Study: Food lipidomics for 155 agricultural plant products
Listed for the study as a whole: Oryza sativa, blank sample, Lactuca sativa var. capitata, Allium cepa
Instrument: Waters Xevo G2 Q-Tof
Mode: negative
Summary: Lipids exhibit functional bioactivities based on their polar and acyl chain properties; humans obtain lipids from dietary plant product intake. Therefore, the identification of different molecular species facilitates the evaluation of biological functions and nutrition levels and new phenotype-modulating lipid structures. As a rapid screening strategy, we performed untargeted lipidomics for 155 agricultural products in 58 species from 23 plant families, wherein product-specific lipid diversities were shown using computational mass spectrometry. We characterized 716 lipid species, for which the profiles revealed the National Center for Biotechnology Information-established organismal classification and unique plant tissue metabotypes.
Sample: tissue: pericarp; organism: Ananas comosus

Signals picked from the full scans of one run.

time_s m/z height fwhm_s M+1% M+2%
562 142.885 4.2e2 3 - -
562 115.002 2.8e2 2 - -
562 674.474 2.1e2 2 - -
563 699.511 5.8e2 2 - -
563 672.472 4.6e2 3 - -
564 144.883 6.7e2 2 - -
564 219.845 4.9e2 4 - -
564 322.715 4.4e2 4 - -
564 133.037 3.5e2 1 - -
564 221.846 4.5e2 3 - -
564 320.712 3.0e2 2 - -
564 344.185 2.2e2 2 - -
564 199.805 3.5e2 3 - -
564 159.974 3.4e2 2 - -
564 485.279 3.0e2 2 - -
564 734.447 2.4e2 1 - -
564 783.590 2.1e2 3 - -
565 669.457 6.2e2 2 - -
565 695.475 5.3e2 3 - -
565 318.718 2.2e2 3 - -
565 197.808 6.1e2 6 - -
565 757.445 2.3e2 2 - -
565 696.468 2.2e2 2 - -
565 671.462 7.3e2 2 - -
565 144.881 4.1e2 3 - -
565 146.879 3.1e2 2 - -
566 123.055 4.5e2 2 - -
566 697.475 3.7e2 5 - -
566 324.711 3.3e2 2 - -
566 199.801 3.6e2 3 - -
566 122.039 2.1e2 2 - -
566 672.465 3.6e2 3 - -
566 121.034 2.4e2 2 - -
566 101.933 2.4e2 5 - -
567 299.204 7.5e2 2 - -
567 320.723 4.8e2 2 - -
567 221.846 4.1e2 2 - -
567 320.716 4.9e2 3 - -
567 199.809 6.2e2 2 - -
567 674.485 3.7e2 1 - -
567 134.035 2.6e2 3 - -
567 162.840 3.1e2 3 - -
568 700.505 2.2e2 2 - -
568 231.934 2.8e2 1 - -
568 257.823 2.0e2 2 - -
568 133.013 4.3e2 14 - -
568 139.003 3.1e2 2 - -
569 696.470 2.4e2 2 - -
569 669.457 3.6e2 3 - -
569 157.933 2.4e2 2 - -
569 169.871 2.5e2 2 - -
570 299.200 7.3e2 2 - -
570 255.821 3.5e2 2 - -
570 344.190 3.4e2 3 - -
570 699.494 6.1e2 3 - -
570 221.845 4.1e2 2 - -
570 696.463 2.3e2 3 - -
570 159.890 2.0e2 1 - -
571 672.470 7.2e2 2 - -
571 286.758 2.2e2 2 - -
571 697.484 4.2e2 2 - -
571 195.810 5.7e2 3 - -
571 148.049 2.7e2 4 - -
571 673.475 5.1e2 3 - -
572 197.807 7.3e2 7 - -
572 159.977 2.9e2 4 - -
572 322.718 5.1e2 2 - -
572 219.848 3.8e2 2 - -
572 121.039 3.1e2 1 - -
572 137.032 2.7e2 1 - -
572 142.882 4.1e2 2 - -
572 195.815 2.6e2 2 - -
572 115.005 2.2e2 6 - -
573 697.474 3.6e2 3 - -
573 299.197 6.4e2 6 - -
573 700.489 2.1e2 2 - -
573 115.921 2.8e2 2 - -
574 695.469 7.4e2 4 - -
574 199.802 3.2e2 2 - -
574 319.227 2.7e2 2 - -
574 134.034 2.3e2 3 - -
574 106.041 2.0e2 7 - -
574 182.835 5.1e2 2 - -
574 136.050 3.3e2 1 - -
574 101.933 3.0e2 2 - -
575 199.807 4.6e2 4 - -
575 219.844 4.0e2 2 - -
575 138.021 3.2e2 2 - -
576 160.053 2.1e2 1 - -
576 699.503 5.4e2 5 - -
576 673.485 5.0e2 2 - -
576 187.942 3.8e2 2 - -
576 121.035 2.6e2 2 - -
576 158.890 2.3e2 2 - -
577 146.961 5.1e2 1 - -
577 148.050 4.7e2 3 - -
577 130.041 2.5e2 3 - -
577 197.809 6.2e2 7 - -
577 109.038 4.2e2 1 - -
577 672.473 2.9e2 4 - -
577 119.946 2.8e2 2 - -
577 219.843 4.4e2 1 - -
577 124.050 3.4e2 2 - -
578 300.202 3.6e2 2 - -
578 142.885 3.6e2 5 - -
578 133.015 5.4e2 4 - -
578 430.634 2.1e2 4 - -
578 322.711 5.8e2 4 - -
578 146.880 3.2e2 3 - -
578 736.470 2.2e2 2 - -
579 669.448 3.7e2 3 - -
579 324.711 3.2e2 2 - -
579 693.450 3.1e2 2 - -
579 101.929 3.2e2 2 - -
579 674.491 4.8e2 2 - -
579 700.499 4.3e2 2 - -
579 159.975 2.5e2 3 - -
580 195.813 3.8e2 4 - -
580 221.843 4.8e2 2 - -
580 119.948 2.6e2 4 - -
581 318.710 3.7e2 1 - -
581 219.846 3.8e2 5 - -
581 691.439 2.4e2 2 - -
582 243.956 3.2e2 2 - -
582 700.503 2.6e2 2 - -
582 106.044 2.2e2 2 - -
583 182.839 2.8e2 3 - -
583 136.048 4.2e2 1 - -
583 672.474 2.6e2 3 - -
583 485.288 2.2e2 2 - -
583 142.881 6.0e2 1 - -
583 106.040 2.5e2 3 - -
584 324.723 2.6e2 1 - -
584 322.719 6.5e2 2 - -
584 699.495 6.7e2 1 - -
584 231.933 4.4e2 1 - -
584 187.941 3.2e2 2 - -
585 195.808 3.6e2 6 - -
585 121.040 3.0e2 2 - -
585 319.228 2.9e2 3 - -
585 201.959 2.3e2 3 - -
585 187.945 2.1e2 4 - -
585 300.202 4.9e2 2 - -
585 159.896 5.2e2 1 - -
586 136.050 2.5e2 2 - -
586 119.945 2.7e2 1 - -
586 162.898 2.0e2 2 - -
586 695.465 5.6e2 6 - -
586 231.931 3.0e2 2 - -
586 139.005 2.3e2 2 - -
587 146.965 4.7e2 3 - -
587 137.029 3.8e2 1 - -
587 700.503 2.0e2 2 - -
587 182.836 2.3e2 1 - -
588 133.013 4.6e2 9 - -
588 700.490 2.5e2 3 - -
588 674.493 2.6e2 1 - -
588 344.191 2.1e2 3 - -
588 195.812 4.0e2 3 - -
588 134.036 2.8e2 2 - -
589 673.486 7.4e2 2 - -
589 133.036 4.3e2 2 - -
589 320.721 7.3e2 2 - -
589 159.970 5.1e2 2 - -
589 697.479 4.0e2 1 - -
589 756.439 3.8e2 3 - -
590 219.849 4.9e2 5 - -
590 693.457 3.9e2 2 - -
590 485.287 2.2e2 2 - -
591 257.820 3.0e2 2 - -
591 115.003 3.0e2 2 - -
591 146.966 6.7e2 2 - -
591 320.716 4.0e2 2 - -
591 697.482 3.4e2 2 - -
591 696.474 2.4e2 2 - -
591 137.007 2.3e2 3 - -
592 221.842 3.3e2 1 - -
592 324.712 2.9e2 3 - -
592 146.880 2.6e2 1 - -
593 159.979 2.3e2 2 - -
593 699.486 6.1e2 2 - -
593 219.844 5.2e2 1 - -
593 106.042 3.6e2 2 - -
593 134.038 3.5e2 2 - -
593 182.859 2.0e2 1 - -
593 693.457 3.0e2 2 - -
594 673.484 5.6e2 4 - -
594 197.809 4.8e2 3 - -
594 182.838 2.8e2 2 - -
594 119.944 2.3e2 2 - -
594 698.485 5.6e2 2 - -
594 101.934 3.5e2 4 - -
594 107.023 3.3e2 1 - -
595 430.630 2.3e2 3 - -
595 322.715 5.6e2 7 - -
595 219.841 3.9e2 2 - -
595 187.941 2.4e2 3 - -
595 156.893 2.1e2 2 - -
595 318.723 2.1e2 3 - -
595 672.469 4.0e2 2 - -
596 195.809 4.6e2 5 - -
596 199.804 4.4e2 4 - -
596 221.844 3.7e2 3 - -
597 219.845 4.4e2 4 - -
597 197.807 5.8e2 3 - -
597 674.483 3.7e2 4 - -
598 182.834 3.3e2 1 - -
598 133.011 6.6e2 2 - -
598 669.455 4.2e2 4 - -
598 146.965 4.0e2 4 - -
598 673.495 5.4e2 2 - -
598 195.810 4.1e2 5 - -
598 136.053 3.2e2 2 - -
599 101.934 4.0e2 2 - -
599 162.892 2.8e2 4 - -
599 160.889 2.2e2 2 - -
599 695.470 4.1e2 1 - -
599 136.049 2.7e2 2 - -
599 693.458 2.4e2 2 - -
600 219.848 4.8e2 2 - -
600 221.840 4.4e2 5 - -
600 673.481 4.6e2 1 - -
600 106.043 2.5e2 2 - -
600 265.143 2.5e2 3 - -
601 191.019 2.4e2 2 - -
601 288.759 2.3e2 2 - -
601 320.714 6.0e2 3 - -
601 134.035 2.6e2 3 - -
601 699.494 5.7e2 4 - -
601 106.038 2.4e2 2 - -
602 698.484 4.6e2 1 - -
602 199.808 2.6e2 2 - -
602 670.459 2.3e2 2 - -
602 187.940 3.6e2 2 - -
602 124.053 2.8e2 5 - -
602 695.463 4.7e2 3 - -
602 344.192 4.7e2 2 - -
602 123.055 4.9e2 2 - -
602 697.479 4.7e2 2 - -
603 219.848 6.0e2 2 - -
603 757.435 3.3e2 2 - -
603 674.476 2.1e2 2 - -
604 106.041 4.2e2 3 - -
604 255.826 3.1e2 3 - -
604 698.495 2.1e2 2 - -
604 119.024 2.2e2 3 - -
605 144.879 8.0e2 2 - -
605 197.810 5.0e2 4 - -
605 669.455 3.3e2 1 - -
605 698.469 2.4e2 1 - -
605 261.890 2.1e2 2 - -
605 320.717 7.8e2 4 - -
605 127.053 2.7e2 2 - -
605 120.056 2.3e2 2 - -
605 322.716 5.4e2 5 - -
605 257.815 2.6e2 1 - -
606 195.810 5.1e2 3 - -
606 133.009 4.1e2 2 - -
606 134.035 3.0e2 3 - -
606 299.202 8.2e2 7 - -
606 144.884 6.6e2 1 - -
606 107.025 2.1e2 3 - -
607 195.813 4.9e2 5 - -
607 123.058 3.3e2 1 - -
607 318.716 6.0e2 2 - -
607 199.803 5.0e2 2 - -
607 122.038 3.0e2 3 - -
608 109.036 6.1e2 1 - -
608 671.456 5.4e2 3 - -
609 319.217 2.0e2 2 - -
609 123.053 2.7e2 1 - -
609 128.033 3.2e2 2 - -
609 182.837 2.7e2 2 - -
610 322.718 7.7e2 3 - -
610 182.843 3.7e2 1 - -
610 197.809 7.0e2 7 - -
610 255.823 2.1e2 2 - -
611 146.966 6.5e2 5 - -
611 700.499 2.3e2 2 - -
611 191.020 3.1e2 2 - -
611 288.754 2.9e2 1 - -
611 160.891 2.0e2 2 - -
611 142.884 3.5e2 2 - -
611 121.043 2.1e2 2 - -
611 133.011 6.7e2 1 - -
611 322.713 6.5e2 2 - -
612 106.040 2.9e2 2 - -
612 672.466 6.3e2 7 - -
612 148.051 2.7e2 4 - -
613 133.016 5.8e2 3 - -
613 758.464 5.0e2 2 - -
613 699.493 4.4e2 3 - -
613 123.053 3.6e2 2 - -
613 669.438 3.2e2 2 - -
613 697.476 5.4e2 3 - -
613 195.813 4.1e2 3 - -
613 219.850 3.4e2 2 - -
613 324.713 2.8e2 4 - -
614 146.877 4.8e2 2 - -
614 700.505 2.7e2 1 - -
614 320.712 5.1e2 2 - -
614 199.808 2.0e2 2 - -
615 674.491 2.5e2 3 - -
615 148.056 5.0e2 1 - -
615 107.024 2.3e2 3 - -
616 144.881 5.7e2 6 - -
616 697.477 3.1e2 5 - -
616 157.927 2.4e2 1 - -
616 696.475 2.0e2 2 - -
616 699.491 4.3e2 6 - -
616 101.934 5.4e2 3 - -
617 134.035 3.0e2 2 - -
618 187.940 2.6e2 3 - -
618 119.947 2.6e2 3 - -
618 319.226 2.3e2 1 - -
618 144.884 3.9e2 3 - -
618 197.807 6.3e2 3 - -
618 122.034 2.1e2 2 - -
618 123.055 3.2e2 3 - -
619 219.846 6.4e2 2 - -
619 669.451 5.0e2 5 34 -
619 299.206 7.6e2 3 - -
619 695.466 4.5e2 5 - -
619 221.842 3.8e2 1 - -
620 187.945 3.1e2 2 - -
620 159.974 2.1e2 2 - -
620 324.711 2.5e2 2 - -
621 138.014 2.7e2 1 - -
621 324.717 5.9e2 2 - -
621 144.877 2.9e2 2 - -
621 697.487 6.2e2 3 - -
621 672.470 2.6e2 2 - -
621 699.498 5.2e2 1 - -
621 121.040 3.2e2 2 - -
621 123.055 2.8e2 2 - -
621 674.488 2.7e2 3 - -
622 133.013 5.6e2 5 - -
622 696.474 3.7e2 5 - -
622 197.806 3.6e2 2 - -
622 101.934 2.4e2 1 - -
622 243.953 2.3e2 2 - -
622 124.051 2.1e2 2 - -
623 146.966 6.9e2 2 - -
623 485.275 2.5e2 3 - -
623 697.480 4.0e2 3 - -
623 319.227 2.6e2 4 - -
623 673.476 4.7e2 2 - -
623 199.808 2.5e2 3 - -
624 148.050 2.7e2 3 - -
624 142.880 5.3e2 2 - -
625 221.841 3.3e2 5 - -
625 144.924 2.9e2 2 - -
625 700.510 2.6e2 3 - -
625 124.055 3.2e2 2 - -
625 257.820 3.0e2 2 - -
625 672.469 2.2e2 3 - -
625 109.045 5.8e2 2 - -
625 695.462 5.0e2 4 - -
625 669.445 2.9e2 2 60 -
626 144.878 4.7e2 2 - -
626 123.055 2.6e2 3 - -
626 121.038 2.5e2 4 - -
626 319.225 2.8e2 2 - -
627 673.480 4.9e2 2 - -
627 185.909 2.8e2 2 - -
627 119.947 2.6e2 2 - -
627 115.001 2.3e2 2 - -
627 320.720 4.6e2 2 - -
627 699.491 4.0e2 2 - -
627 106.040 2.2e2 2 - -
628 700.516 2.1e2 2 - -
628 699.503 6.0e2 2 - -
628 162.838 3.3e2 1 - -
628 845.828 2.4e2 2 - -
628 673.488 6.3e2 3 - -
628 696.472 3.2e2 2 - -
628 187.940 2.1e2 2 - -
629 136.055 2.9e2 1 - -
629 221.837 2.4e2 2 - -
629 699.489 3.2e2 2 - -
630 107.025 3.3e2 1 - -
630 695.469 4.9e2 2 - -
630 300.203 2.3e2 2 - -
630 322.716 5.8e2 8 - -
630 162.893 2.1e2 5 - -
630 669.462 4.2e2 2 - -
631 142.882 5.1e2 2 - -
631 695.456 4.4e2 2 - -
631 322.711 5.7e2 2 - -
631 245.957 4.5e2 2 - -
631 672.478 3.0e2 9 - -
631 219.846 4.9e2 4 - -
631 672.465 4.2e2 2 - -
632 123.057 4.8e2 1 - -
632 324.712 2.3e2 4 - -
632 673.478 5.9e2 3 26 -
632 197.809 6.1e2 2 - -
632 160.889 4.8e2 4 - -
632 199.802 4.2e2 3 - -
632 261.892 3.9e2 1 - -
